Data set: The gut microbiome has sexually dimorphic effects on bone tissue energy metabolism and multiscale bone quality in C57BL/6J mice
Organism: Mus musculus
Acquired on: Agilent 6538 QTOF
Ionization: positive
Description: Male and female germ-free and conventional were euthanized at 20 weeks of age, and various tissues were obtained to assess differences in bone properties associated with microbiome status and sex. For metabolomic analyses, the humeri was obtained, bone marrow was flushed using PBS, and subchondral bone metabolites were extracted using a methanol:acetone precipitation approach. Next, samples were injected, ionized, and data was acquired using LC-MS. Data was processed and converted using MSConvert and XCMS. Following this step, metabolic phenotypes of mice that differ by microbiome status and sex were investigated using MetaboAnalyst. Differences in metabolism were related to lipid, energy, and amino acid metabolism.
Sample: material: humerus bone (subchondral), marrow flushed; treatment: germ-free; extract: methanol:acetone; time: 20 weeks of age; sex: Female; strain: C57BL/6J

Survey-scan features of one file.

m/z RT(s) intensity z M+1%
102.053 1275 3.8e3 - -
110.941 1275 2.2e3 - -
109.099 1275 2.0e3 - -
285.271 1276 3.2e3 - -
176.986 1276 1.8e3 - -
100.074 1276 1.6e3 - -
172.093 1278 9.8e2 - -
257.242 1279 4.8e3 - -
130.998 1279 3.7e3 - -
413.261 1279 3.4e3 - -
100.939 1279 1.7e3 - -
295.188 1279 1.6e3 - -
193.923 1281 2.2e3 - -
297.164 1281 1.5e3 - -
267.113 1281 1.2e3 - -
285.276 1282 3.8e3 - -
146.077 1282 2.1e3 - -
381.291 1282 2.1e3 - -
193.159 1282 1.3e3 - -
291.187 1282 1.2e3 - -
128.948 1282 9.6e2 - -
132.063 1283 1.8e3 - -
248.893 1283 1.5e3 - -
425.210 1283 1.4e3 - -
128.069 1283 1.2e3 - -
126.062 1286 2.0e3 - -
231.905 1286 1.8e3 - -
250.174 1286 1.6e3 - -
126.997 1287 1.3e3 - -
262.129 1287 1.2e3 - -
115.960 1289 2.0e3 - -
1221.976 1289 1.4e3 - -
100.085 1289 9.0e2 - -
132.099 1290 2.2e3 - -
328.860 1290 1.8e3 - -
288.918 1290 1.2e3 - -
124.036 1290 9.5e2 - -
143.995 1290 9.2e2 - -
243.888 1291 1.5e3 - -
239.234 1293 1.7e3 - -
441.287 1293 8.6e2 - -
328.866 1296 2.0e3 - -
215.119 1296 1.9e3 - -
305.148 1297 2.0e3 - -
114.955 1297 1.5e3 - -
256.255 1297 1.0e3 - -
116.102 1297 8.5e2 - -
100.956 1298 6.1e3 - -
226.173 1298 1.0e3 - -
354.263 1298 9.4e2 - -
110.056 1300 1.9e3 - -
226.152 1301 1.2e3 - -
111.940 1302 2.0e3 - -
120.964 1302 1.2e3 - -
126.089 1302 9.6e2 - -
258.247 1302 8.2e2 - -
139.100 1304 1.3e3 - -
333.163 1304 8.4e2 - -
319.219 1306 1.1e3 - -
335.872 1306 1.1e3 - -
262.918 1306 6.8e2 - -
291.187 1309 8.9e2 - -
111.943 1311 1.5e3 - -
477.819 1311 1.1e3 - -
186.907 1312 1.6e3 - -
285.276 1313 1.5e3 - -
106.062 1313 1.1e3 - -
335.879 1315 3.1e3 - -
419.855 1316 2.1e3 - -
307.864 1316 1.5e3 - -
334.879 1319 2.7e3 - -
563.787 1319 1.7e3 - -
245.133 1319 1.2e3 - -
441.294 1319 1.0e3 - -
122.141 1319 9.8e2 - -
362.897 1320 2.3e3 - -
368.811 1320 1.5e3 - -
308.859 1321 4.5e3 - -
310.855 1321 2.9e3 - -
249.904 1321 2.5e3 - -
536.769 1321 1.5e3 - -
453.786 1321 1.4e3 - -
621.746 1321 1.3e3 - -
708.717 1321 1.1e3 - -
562.789 1321 1.1e3 - -
505.829 1323 2.5e3 - -
420.853 1323 2.5e3 - -
393.833 1323 2.4e3 - -
281.839 1323 2.2e3 - -
478.807 1323 1.9e3 - -
337.870 1323 1.9e3 - -
733.737 1323 1.0e3 - -
366.816 1323 1.0e3 - -
250.900 1324 4.6e3 - -
165.922 1324 3.3e3 - -
590.801 1324 1.9e3 - -
283.833 1324 1.9e3 - -
158.070 1324 1.8e3 - -
648.769 1324 1.7e3 - -
623.742 1324 1.6e3 - -
133.072 1324 1.6e3 - -
114.088 1324 1.6e3 - -
225.875 1324 1.3e3 - -
192.941 1326 4.6e3 - -
362.890 1326 2.7e3 - -
223.878 1326 2.1e3 - -
252.893 1326 1.9e3 - -
395.830 1326 1.7e3 - -
538.761 1326 1.1e3 - -
335.872 1327 4.4e3 - -
277.917 1327 3.7e3 - -
161.106 1327 2.4e3 - -
451.788 1327 1.1e3 - -
338.337 1328 2.4e3 - -
260.925 1328 2.0e3 - -
124.408 1330 3.6e3 - -
175.118 1330 3.0e3 - -
124.652 1330 1.6e3 - -
124.668 1330 1.5e3 - -
174.143 1331 3.5e3 - -
124.691 1331 1.6e3 - -
124.435 1332 3.5e3 - -
124.454 1332 3.1e3 - -
158.066 1332 1.8e3 - -
173.076 1332 1.8e3 - -
192.155 1334 6.1e3 - -
124.342 1334 4.2e3 - -
138.171 1334 3.0e3 - -
269.860 1334 1.7e3 - -
124.800 1334 1.3e3 - -
233.906 1335 2.7e3 - -
189.134 1335 1.6e3 - -
198.121 1336 3.8e3 - -
172.089 1336 1.8e3 - -
438.187 1338 3.6e3 - -
215.083 1338 2.6e3 - -
215.119 1339 3.8e3 - -
161.101 1339 2.7e3 - -
369.880 1339 1.8e3 - -
245.095 1340 4.4e3 - -
151.121 1340 3.6e3 - -
295.147 1340 3.2e3 - -
245.127 1340 3.0e3 - -
213.139 1340 2.2e3 - -
625.863 1340 1.6e3 - -
447.901 1342 2.5e3 - -
208.886 1342 1.9e3 - -
124.493 1342 1.9e3 - -
176.062 1343 3.3e3 - -
206.890 1343 3.1e3 - -
453.164 1343 2.8e3 - -
104.954 1345 2.7e3 - -
134.016 1345 2.6e3 - -
331.204 1346 2.7e3 - -
175.030 1346 2.2e3 - -
124.439 1346 1.8e3 - -
161.106 1347 2.3e3 - -
133.956 1347 1.9e3 - -
146.978 1349 2.8e3 - -
289.155 1349 2.8e3 - -
389.243 1349 2.8e3 - -
259.108 1349 2.6e3 - -
175.952 1349 2.4e3 - -
379.913 1351 2.9e3 - -
162.996 1351 2.7e3 - -
262.129 1351 2.2e3 - -
478.838 1351 1.9e3 - -
550.620 1353 4.8e3 - -
410.847 1353 2.9e3 - -
625.863 1353 2.8e3 - -
311.923 1353 2.4e3 - -
252.871 1353 2.1e3 - -
284.907 1354 3.1e3 - -
379.907 1354 2.4e3 - -
489.882 1354 2.1e3 - -
394.876 1354 2.0e3 - -
437.867 1355 2.8e3 - -
161.013 1355 2.3e3 - -
268.958 1355 2.2e3 - -
557.874 1355 2.2e3 - -
412.844 1355 1.8e3 - -
641.825 1358 2.3e3 - -
213.139 1360 2.9e3 - -
368.417 1360 2.6e3 - -
777.808 1360 2.1e3 - -
708.800 1361 1.9e3 - -
573.840 1364 2.5e3 - -
106.062 1365 3.8e3 - -
641.833 1365 2.3e3 - -
515.882 1368 2.8e3 - -
777.799 1368 2.6e3 - -
923.806 1368 2.2e3 - -
870.778 1369 2.4e3 - -
913.779 1369 1.9e3 - -
845.789 1370 2.5e3 - -
651.855 1372 3.3e3 - -
104.104 1373 6.3e3 - -
666.822 1373 3.6e3 - -
693.843 1373 2.5e3 - -
124.249 1373 2.1e3 - -
598.842 1375 4.5e3 - -
134.016 1375 2.6e3 - -
625.854 1375 2.5e3 - -
734.812 1376 2.6e3 - -
886.758 1376 2.5e3 - -
295.087 1376 2.2e3 - -
162.996 1377 3.2e3 - -
583.873 1377 3.0e3 - -
954.744 1379 2.3e3 - -
818.770 1380 3.2e3 - -
750.783 1380 3.1e3 - -
162.992 1381 3.9e3 - -
124.163 1381 3.3e3 - -
530.855 1381 3.0e3 - -
331.204 1381 2.3e3 - -
1022.732 1383 2.4e3 - -
161.013 1383 2.1e3 - -
490.861 1384 3.1e3 - -
146.978 1384 3.0e3 - -
1074.743 1384 2.5e3 - -
694.824 1385 4.1e3 - -
682.794 1385 2.9e3 - -
298.965 1385 2.8e3 - -
546.823 1385 2.6e3 - -
368.417 1385 2.1e3 - -
289.119 1387 3.1e3 - -
614.810 1387 3.0e3 - -
104.958 1388 3.6e3 - -
438.187 1388 2.2e3 - -
422.875 1390 4.1e3 - -
227.158 1390 3.3e3 - -
176.062 1390 2.9e3 - -
354.892 1390 2.7e3 - -
410.847 1391 2.1e3 - -
625.854 1391 2.1e3 - -
802.797 1394 2.8e3 - -
453.157 1394 2.6e3 - -
116.102 1395 2.5e3 - -
447.894 1396 3.4e3 - -
162.996 1398 5.1e3 - -
786.826 1399 2.9e3 - -
284.907 1400 3.4e3 - -
546.823 1402 2.4e3 - -
106.062 1403 3.5e3 - -
146.978 1403 3.3e3 - -
558.852 1403 3.1e3 - -
854.814 1405 3.0e3 - -
133.956 1405 2.6e3 - -
289.155 1406 2.6e3 - -
139.117 1407 4.2e3 - -
938.770 1407 3.2e3 - -
954.746 1407 2.4e3 - -
870.783 1409 3.1e3 - -
227.037 1409 2.3e3 - -
116.106 1410 2.7e3 - -
1142.727 1410 2.5e3 - -
389.243 1410 2.0e3 - -
964.773 1411 5.7e3 - -
830.796 1411 4.0e3 - -
762.809 1411 3.9e3 - -
966.771 1411 2.9e3 - -
162.992 1413 3.7e3 - -
134.016 1413 3.3e3 - -
1006.756 1413 3.0e3 - -
228.954 1413 2.8e3 - -
948.803 1414 4.5e3 - -
1246.745 1415 4.4e3 - -
1016.789 1415 3.6e3 - -
1236.718 1415 3.0e3 - -
298.971 1415 3.0e3 - -
124.160 1415 2.9e3 - -
1314.734 1415 2.9e3 - -
975.805 1415 2.2e3 - -
1178.759 1417 6.1e3 - -
880.816 1417 5.0e3 - -
1100.748 1417 4.1e3 - -
923.803 1417 2.9e3 - -
431.913 1418 3.8e3 - -
855.820 1418 3.3e3 - -
1304.708 1418 2.2e3 - -
124.175 1418 2.0e3 - -
438.187 1419 2.9e3 - -
907.817 1419 2.8e3 - -
990.785 1419 2.5e3 - -
812.830 1421 5.2e3 - -
139.117 1421 4.2e3 - -
922.801 1421 2.9e3 - -
1382.720 1421 2.6e3 - -
515.882 1421 2.4e3 - -
1032.761 1422 5.3e3 - -
802.788 1422 2.9e3 - -
104.958 1424 4.3e3 - -
626.838 1424 3.8e3 - -
1084.776 1424 2.8e3 - -
567.882 1424 2.6e3 - -
787.831 1425 3.2e3 - -
839.831 1425 2.9e3 - -
771.845 1426 2.6e3 - -
1034.759 1426 2.4e3 - -
898.783 1428 2.7e3 - -
447.894 1428 2.5e3 - -
1168.734 1429 3.4e3 - -
703.855 1432 3.5e3 - -
635.874 1432 2.7e3 - -
162.992 1434 4.8e3 - -
289.155 1437 3.3e3 - -
213.139 1439 2.3e3 - -
718.835 1439 2.0e3 - -
389.243 1440 2.1e3 - -
298.022 1441 2.7e3 - -
139.104 1443 4.9e3 - -
336.925 1444 5.9e3 - -
305.154 1445 5.0e3 - -
289.119 1447 2.7e3 - -
231.058 1447 2.3e3 - -
215.119 1448 3.5e3 - -
126.969 1451 2.6e3 - -
922.799 1451 1.9e3 - -
540.887 1452 5.6e3 - -
139.121 1452 4.2e3 - -
289.155 1452 2.0e3 - -
298.965 1455 3.7e3 - -
336.918 1458 4.9e3 - -
447.901 1458 2.6e3 - -
453.164 1459 3.6e3 - -
171.182 1463 2.0e3 - -
389.243 1463 1.9e3 - -
160.031 1463 1.8e3 - -
104.012 1463 1.5e3 - -
567.882 1464 1.9e3 - -
744.839 1466 3.8e3 - -
106.955 1466 2.6e3 - -
217.077 1469 1.8e3 - -
437.183 1470 5.3e3 - -
312.033 1470 2.4e3 - -
854.807 1470 1.7e3 - -
349.176 1471 2.2e3 - -
839.834 1471 1.6e3 - -
139.104 1475 3.5e3 - -
447.894 1475 2.5e3 - -
102.215 1475 1.8e3 - -
291.116 1478 2.6e3 - -
215.119 1479 3.3e3 - -
139.117 1482 3.4e3 - -
171.182 1482 2.7e3 - -
490.861 1484 1.8e3 - -
556.848 1485 3.8e3 - -
231.058 1485 2.5e3 - -
269.991 1486 2.8e3 - -
453.157 1486 2.8e3 - -
289.155 1486 2.4e3 - -
133.956 1486 2.1e3 - -
106.955 1488 2.3e3 - -
104.104 1489 1.6e3 - -
556.856 1492 3.2e3 - -
453.164 1492 3.1e3 - -
812.840 1493 1.6e3 - -
